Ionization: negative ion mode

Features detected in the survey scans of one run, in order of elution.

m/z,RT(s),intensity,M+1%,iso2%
513.307,693,1.5e1,-,-
142.939,693,7.1e0,-,-
126.929,693,7.1e0,-,-
178.981,693,6.1e0,-,-
486.298,694,5.1e0,-,-
103.926,695,1.3e1,-,-
117.932,695,3.9e1,-,-
262.863,695,6.1e0,-,-
708.462,695,5.1e0,-,-
128.929,696,8.1e0,-,-
595.273,696,5.1e0,-,-
198.868,696,8.1e0,-,-
137.011,697,3.4e1,-,-
815.491,697,1.1e1,-,-
110.946,697,9.1e0,-,-
123.907,697,4.9e0,-,-
174.873,698,1.7e1,-,-
183.016,698,1.2e1,-,-
112.988,699,1.8e1,-,-
134.900,699,1.8e1,-,-
162.987,699,1.5e1,-,-
187.981,699,8.5e0,-,-
102.948,699,2.9e1,-,-
297.157,700,2.3e1,-,-
190.929,700,1.3e1,-,-
134.990,700,1.1e1,-,-
126.935,700,8.1e0,-,-
187.849,700,7.4e0,-,-
188.860,700,7.1e0,-,-
118.996,700,1.8e1,-,-
101.934,700,1.5e1,-,-
685.464,701,1.6e1,-,-
103.923,701,1.6e1,-,-
218.870,701,8.1e0,-,-
125.897,701,5.3e0,-,-
117.931,702,3.3e1,-,-
146.946,702,1.7e1,-,-
118.927,702,1.2e1,-,-
136.890,702,7.3e0,-,-
178.979,702,1.4e1,-,-
